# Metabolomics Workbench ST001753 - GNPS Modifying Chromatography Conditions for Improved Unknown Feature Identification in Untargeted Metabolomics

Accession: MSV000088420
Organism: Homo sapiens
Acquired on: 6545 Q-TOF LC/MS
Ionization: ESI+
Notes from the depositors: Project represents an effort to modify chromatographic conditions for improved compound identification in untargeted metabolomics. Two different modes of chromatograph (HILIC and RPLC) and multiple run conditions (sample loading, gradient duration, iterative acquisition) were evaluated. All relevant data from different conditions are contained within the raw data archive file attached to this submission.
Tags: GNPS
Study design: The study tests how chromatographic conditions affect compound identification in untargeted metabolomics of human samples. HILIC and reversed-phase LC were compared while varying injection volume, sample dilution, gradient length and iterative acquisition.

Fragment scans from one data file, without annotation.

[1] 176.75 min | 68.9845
above 20% of base peak | 40.9869 / 42.0350 / 65.9651
5-20% | 41.0375

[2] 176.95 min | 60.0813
above 20% of base peak | 43.0182 / 44.0501 / 45.0580
5-20% | 44.0143 / 60.0806
below 5% | 42.0346 / 44.0747 / 49.9888

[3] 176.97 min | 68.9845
above 20% of base peak | 40.9142 / 40.9866 / 41.0383 / 42.0351 / 43.0289 / 53.0386 / 65.9653
5-20% | 42.2878

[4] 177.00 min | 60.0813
above 20% of base peak | 43.0180 / 44.0506 / 45.0580
5-20% | 42.0336 / 60.0806

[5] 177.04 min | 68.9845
above 20% of base peak | 42.0340 / 62.4844
5-20% | 50.9895

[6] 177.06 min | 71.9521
above 20% of base peak | 42.0339 / 44.0502 / 57.0578 / 71.9510
5-20% | 55.0546 / 55.9340 / 55.9559 / 56.0502 / 70.0663

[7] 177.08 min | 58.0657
above 20% of base peak | 42.0339 / 43.0422 / 58.0648

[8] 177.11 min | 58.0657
above 20% of base peak | 42.0338 / 43.0419 / 58.0655
5-20% | 41.0394 / 56.0488

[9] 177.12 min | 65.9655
above 20% of base peak | 65.9656
5-20% | 66.0213

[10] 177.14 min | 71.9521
above 20% of base peak | 42.0347 / 44.0504 / 55.0547 / 56.0500 / 57.0580 / 71.9528
5-20% | 55.9335
below 5% | 70.0629

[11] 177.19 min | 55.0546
above 20% of base peak | 53.9403 / 54.9462
5-20% | 54.9370 / 55.0606
below 5% | 53.9678

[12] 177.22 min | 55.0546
above 20% of base peak | 53.9396
5-20% | 54.9375 / 54.9482

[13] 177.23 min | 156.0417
above 20% of base peak | 43.0547 / 67.9344 / 67.9432 / 68.9353 / 70.9408 / 85.9444 / 112.0488
5-20% | 86.9522 / 114.1022

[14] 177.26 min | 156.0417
above 20% of base peak | 52.9482 / 69.0667 / 71.0476 / 71.9534 / 82.0635 / 110.0722 / 110.0930 / 114.9436
5-20% | 51.9399 / 83.9296 / 120.9516

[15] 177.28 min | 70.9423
above 20% of base peak | 42.4903 / 53.0383 / 53.9389 / 56.0493 / 70.9406
5-20% | 42.9851 / 43.0190 / 44.0517 / 44.0586

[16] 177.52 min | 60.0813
above 20% of base peak | 43.0188 / 44.0503
5-20% | 42.0342 / 45.0583
below 5% | 44.1357

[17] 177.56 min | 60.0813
above 20% of base peak | 43.0186 / 44.0504
5-20% | 45.0582 / 60.0809
below 5% | 49.9879

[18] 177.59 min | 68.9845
above 20% of base peak | 40.4945 / 42.0343
5-20% | 40.3059 / 41.0390 / 65.9650

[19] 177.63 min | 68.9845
above 20% of base peak | 42.0351 / 55.9338

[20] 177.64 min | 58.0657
above 20% of base peak | 42.0348 / 43.0427
5-20% | 58.0666

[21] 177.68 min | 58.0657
above 20% of base peak | 42.0349 / 43.0414 / 56.0500 / 58.0663
below 5% | 56.0643

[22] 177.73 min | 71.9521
above 20% of base peak | 44.0500 / 55.0547 / 56.0493 / 57.0581 / 71.9518
5-20% | 42.0345 / 53.0392 / 55.9341 / 55.9580

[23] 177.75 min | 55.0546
above 20% of base peak | 53.9394 / 54.9375 / 54.9471

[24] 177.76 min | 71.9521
above 20% of base peak | 44.0504 / 55.0548 / 55.9346 / 56.0508 / 57.0576 / 71.9527
5-20% | 42.0349

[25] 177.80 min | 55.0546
above 20% of base peak | 53.9395 / 54.9381
below 5% | 54.9600

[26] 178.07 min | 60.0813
above 20% of base peak | 43.0187 / 44.0502 / 45.0589
5-20% | 41.0271 / 42.0352 / 43.9709 / 60.0803

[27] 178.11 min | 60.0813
above 20% of base peak | 43.0183 / 44.0500
5-20% | 43.0290 / 45.0583
below 5% | 49.9864 / 60.0810

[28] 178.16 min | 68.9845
above 20% of base peak | 40.9028 / 41.0029 / 42.0351 / 55.9345

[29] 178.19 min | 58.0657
above 20% of base peak | 42.0341 / 43.0423 / 58.0662

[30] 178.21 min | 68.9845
above 20% of base peak | 40.4944 / 41.0388 / 42.0345
5-20% | 45.0525

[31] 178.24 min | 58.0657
above 20% of base peak | 42.0340 / 43.0420
5-20% | 42.0756

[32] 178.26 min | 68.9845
above 20% of base peak | 41.0399 / 42.0340 / 49.0792 / 65.9655

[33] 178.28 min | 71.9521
above 20% of base peak | 42.0342 / 44.0498 / 55.0551 / 56.0493 / 57.0569 / 71.9523
5-20% | 41.0386 / 55.9344
below 5% | 70.0657

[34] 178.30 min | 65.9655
above 20% of base peak | 65.9658
5-20% | 40.0182

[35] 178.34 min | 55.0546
above 20% of base peak | 53.9395 / 54.9498
5-20% | 54.9368

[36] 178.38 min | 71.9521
above 20% of base peak | 44.0508 / 55.0552 / 56.0499 / 57.0578 / 71.9520
5-20% | 42.0346 / 53.0385 / 55.9347 / 55.9577
below 5% | 44.0753

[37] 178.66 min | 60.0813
above 20% of base peak | 43.0181 / 43.0290 / 44.0502 / 45.0578 / 60.0810
5-20% | 42.0331
below 5% | 49.9865

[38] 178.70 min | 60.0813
above 20% of base peak | 44.0502 / 45.0584
5-20% | 43.0190 / 60.0799
below 5% | 42.0335

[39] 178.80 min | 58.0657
above 20% of base peak | 42.0348 / 43.0418 / 58.0658
5-20% | 43.6257 / 56.0490
below 5% | 42.1636

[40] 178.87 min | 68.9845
above 20% of base peak | 40.4944 / 41.0378 / 42.0337 / 44.1077 / 51.0962
5-20% | 41.1404 / 60.8513
below 5% | 41.2138 / 49.9862

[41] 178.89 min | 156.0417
above 20% of base peak | 45.0337 / 52.9396 / 67.9351
5-20% | 85.9360 / 93.9422 / 93.9768 / 112.0537

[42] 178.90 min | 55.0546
above 20% of base peak | 40.0100

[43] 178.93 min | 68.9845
above 20% of base peak | 42.0330 / 49.9886

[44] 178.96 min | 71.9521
above 20% of base peak | 44.0500 / 55.0545 / 56.0491 / 57.0581 / 71.9510
5-20% | 42.0345 / 44.0144 / 55.9342 / 55.9559 / 70.0641

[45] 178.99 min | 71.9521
above 20% of base peak | 42.0351 / 44.0499 / 55.0541 / 55.9353 / 57.0575 / 71.9523
5-20% | 43.9525 / 55.9567 / 56.0502

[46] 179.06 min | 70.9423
above 20% of base peak | 43.0555 / 44.0495 / 53.9392 / 70.9412
below 5% | 54.1598

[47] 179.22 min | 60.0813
above 20% of base peak | 43.0188 / 44.0508
5-20% | 44.0146 / 45.0201 / 45.0569 / 49.9868
below 5% | 42.0328

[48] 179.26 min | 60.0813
above 20% of base peak | 43.0184 / 44.0505 / 60.0816
5-20% | 42.0345 / 42.0432 / 44.0130 / 45.0578
below 5% | 43.0417

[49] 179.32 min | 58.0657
above 20% of base peak | 42.0341 / 43.0423 / 58.0654
below 5% | 43.1538

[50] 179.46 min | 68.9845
above 20% of base peak | 41.0387 / 42.0344
below 5% | 41.0642

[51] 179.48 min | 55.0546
above 20% of base peak | 51.8125

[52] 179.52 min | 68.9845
above 20% of base peak | 40.4927 / 42.0343

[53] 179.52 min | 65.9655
above 20% of base peak | 65.9658
below 5% | 40.1365

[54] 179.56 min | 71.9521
above 20% of base peak | 42.0350 / 44.0506 / 55.0551 / 56.0495 / 57.0580 / 71.9516
below 5% | 42.4377 / 44.4797 / 70.0653

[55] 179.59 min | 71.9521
above 20% of base peak | 42.0341 / 44.0505 / 55.0542 / 55.9347 / 56.0499 / 57.0573 / 71.9521
5-20% | 55.9572

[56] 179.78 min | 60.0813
above 20% of base peak | 44.0500 / 45.0587
5-20% | 43.0187 / 44.0126 / 60.0819
below 5% | 44.0193

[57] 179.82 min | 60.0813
above 20% of base peak | 43.0183 / 44.0502 / 45.0580
5-20% | 42.0353 / 60.0807

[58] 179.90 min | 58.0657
above 20% of base peak | 42.0337 / 43.0416

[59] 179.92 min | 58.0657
above 20% of base peak | 42.0346 / 43.0429 / 58.0660
5-20% | 41.0397
